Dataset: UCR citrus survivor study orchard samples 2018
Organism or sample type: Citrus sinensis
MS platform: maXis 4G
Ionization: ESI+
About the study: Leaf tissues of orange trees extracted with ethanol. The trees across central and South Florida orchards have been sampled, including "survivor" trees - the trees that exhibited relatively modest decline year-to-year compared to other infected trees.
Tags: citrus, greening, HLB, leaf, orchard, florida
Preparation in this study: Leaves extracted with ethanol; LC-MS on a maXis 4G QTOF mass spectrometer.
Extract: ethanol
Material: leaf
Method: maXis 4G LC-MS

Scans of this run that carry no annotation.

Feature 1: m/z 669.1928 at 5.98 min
81.031 [35]
125.056 [23]
213.054 [24]
229.087 [28]
283.121 [23]
345.241 [109]
346.243 [35]
349.133 [29]
381.061 [28]
396.080 [28]
411.106 [999]
412.107 [232]
413.118 [25]
427.097 [26]
437.196 [33]
438.193 [25]
439.189 [56]
441.112 [97]
442.102 [20]
482.145 [21]

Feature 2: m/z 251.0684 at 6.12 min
107.086 [104]
113.047 [60]
114.066 [54]
117.069 [52]
123.119 [44]
145.109 [94]
152.067 [32]
180.091 [54]
195.067 [144]
206.831 [42]
211.084 [56]
223.070 [40]
235.213 [104]
251.070 [999]

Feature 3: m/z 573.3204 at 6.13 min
81.031 [382]
125.057 [531]
137.138 [166]
229.090 [147]
243.171 [999]
255.095 [125]
258.051 [160]
270.071 [125]
285.048 [144]
296.112 [127]
303.044 [155]
344.669 [125]
345.238 [855]
346.127 [149]
346.237 [349]
348.139 [199]
349.066 [125]
349.140 [891]
379.059 [119]
410.177 [122]
435.196 [147]
553.195 [125]

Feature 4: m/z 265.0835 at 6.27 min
107.070 [141]
123.080 [149]
132.961 [193]
133.098 [89]
148.027 [145]
159.031 [177]
161.009 [101]
177.046 [133]
180.057 [105]
188.120 [81]
205.121 [145]
262.995 [93]
263.240 [117]
265.085 [999]

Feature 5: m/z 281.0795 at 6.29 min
123.079 [130]
147.081 [87]
149.010 [113]
153.090 [96]
164.104 [37]
175.041 [93]
187.073 [62]
192.076 [135]
195.098 [113]
209.052 [54]
226.211 [71]
230.000 [102]
231.066 [99]
253.194 [102]
255.087 [110]
262.087 [104]
267.085 [144]
270.096 [138]
274.074 [102]
281.080 [999]

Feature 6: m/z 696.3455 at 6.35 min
109.103 [68]
127.038 [81]
135.119 [62]
163.058 [193]
243.213 [95]
261.224 [396]
262.226 [61]
277.141 [121]
293.058 [68]
335.258 [69]
347.092 [70]
353.269 [422]
354.273 [173]
358.163 [287]
358.666 [141]
367.174 [58]
437.194 [682]
438.195 [208]
537.304 [999]
538.302 [235]
693.333 [61]
696.350 [458]

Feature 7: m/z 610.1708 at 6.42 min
219.066 [159]
244.061 [76]
267.091 [100]
272.052 [245]
273.071 [185]
274.070 [77]
292.094 [119]
310.108 [475]
311.114 [126]
315.193 [115]
320.092 [59]
326.102 [68]
338.103 [385]
339.117 [122]
349.144 [548]
350.145 [94]
381.098 [243]
384.111 [66]
472.095 [120]
490.113 [151]
607.392 [81]
610.171 [999]

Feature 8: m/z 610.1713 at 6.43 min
172.046 [77]
177.056 [77]
219.070 [139]
245.069 [73]
267.087 [106]
272.050 [89]
272.072 [88]
273.063 [99]
292.092 [146]
295.078 [53]
296.088 [63]
309.067 [66]
310.107 [325]
324.083 [58]
338.097 [332]
349.141 [352]
350.140 [133]
381.095 [156]
472.100 [83]
607.394 [97]
608.419 [137]
610.173 [999]

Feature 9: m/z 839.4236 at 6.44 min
185.042 [13]
229.002 [13]
251.110 [12]
315.277 [13]
331.287 [12]
347.095 [31]
347.170 [36]
347.675 [31]
365.105 [30]
428.201 [22]
428.703 [12]
509.144 [13]
511.285 [17]
515.259 [15]
515.320 [125]
516.325 [32]
583.180 [13]
618.113 [13]
677.367 [95]
678.377 [26]
837.428 [17]
839.426 [999]

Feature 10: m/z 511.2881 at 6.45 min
113.062 [13]
251.070 [234]
251.200 [13]
252.068 [30]
265.086 [93]
265.147 [22]
267.099 [15]
269.078 [32]
270.087 [13]
281.019 [13]
281.079 [483]
282.082 [74]
283.085 [14]
285.107 [19]
299.089 [155]
349.236 [20]
428.200 [13]
473.327 [19]
508.295 [26]
509.235 [18]
509.313 [13]
511.289 [999]

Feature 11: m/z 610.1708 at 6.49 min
201.039 [48]
203.034 [135]
218.056 [89]
219.065 [133]
229.089 [48]
244.060 [206]
245.058 [65]
249.082 [56]
272.056 [380]
273.061 [446]
274.071 [231]
292.093 [66]
295.080 [49]
310.111 [244]
323.089 [93]
338.112 [380]
339.120 [132]
340.118 [55]
349.145 [473]
350.151 [78]
472.099 [48]
610.172 [999]

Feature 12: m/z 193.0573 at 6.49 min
105.071 [255]
107.084 [248]
112.992 [539]
122.934 [213]
127.000 [312]
129.071 [262]
133.062 [213]
135.045 [213]
144.982 [213]
148.032 [376]
152.033 [248]
161.035 [999]
168.069 [177]
170.040 [716]
172.785 [106]
173.049 [283]
178.062 [248]
179.026 [241]
179.047 [234]
183.080 [354]
187.059 [241]
190.842 [113]
